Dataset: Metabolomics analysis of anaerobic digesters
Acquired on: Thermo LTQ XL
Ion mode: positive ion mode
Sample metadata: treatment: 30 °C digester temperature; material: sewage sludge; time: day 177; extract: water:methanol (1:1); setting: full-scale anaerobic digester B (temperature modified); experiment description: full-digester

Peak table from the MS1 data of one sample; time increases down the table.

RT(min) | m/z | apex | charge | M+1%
22.47 | 104.992 | 9.1e3 | - | -
22.48 | 166.113 | 1.6e4 | - | -
22.50 | 609.174 | 9.0e3 | - | -
22.51 | 114.091 | 2.0e4 | - | -
22.51 | 268.102 | 1.4e4 | - | -
22.51 | 415.324 | 7.8e3 | - | -
22.53 | 81.987 | 2.0e4 | - | -
22.54 | 124.086 | 8.0e3 | - | -
22.56 | 146.093 | 2.1e4 | - | -
22.56 | 164.094 | 8.1e3 | - | -
22.57 | 60.044 | 4.2e5 | - | -
22.57 | 166.113 | 1.5e4 | - | -
22.59 | 123.091 | 3.9e5 | - | -
22.59 | 178.125 | 2.5e4 | - | -
22.59 | 326.068 | 1.0e4 | - | -
22.60 | 330.336 | 1.1e4 | - | -
22.62 | 109.076 | 8.2e3 | - | -
22.62 | 164.128 | 7.7e3 | - | -
22.63 | 199.180 | 9.3e3 | - | -
22.65 | 164.107 | 1.3e5 | - | -
22.65 | 286.119 | 2.9e4 | - | -
22.65 | 286.108 | 2.2e4 | - | -
22.65 | 60.045 | 8.7e3 | - | -
22.65 | 328.320 | 8.4e3 | - | -
22.66 | 150.094 | 1.6e4 | - | -
22.68 | 74.096 | 9.7e4 | - | -
22.68 | 59.062 | 8.0e3 | - | -
22.69 | 81.987 | 2.3e4 | - | -
22.69 | 120.966 | 1.6e4 | - | -
22.71 | 123.091 | 3.6e5 | 1 | 4
22.71 | 95.024 | 8.2e3 | - | -
22.71 | 207.158 | 7.6e3 | - | -
22.72 | 194.117 | 8.6e3 | - | -
22.75 | 391.223 | 9.7e3 | - | -
22.75 | 503.377 | 8.5e3 | - | -
22.77 | 206.991 | 9.5e3 | - | -
22.77 | 77.004 | 8.9e3 | - | -
22.78 | 263.178 | 9.2e3 | - | -
22.80 | 268.096 | 2.5e4 | - | -
22.80 | 325.072 | 1.7e4 | - | -
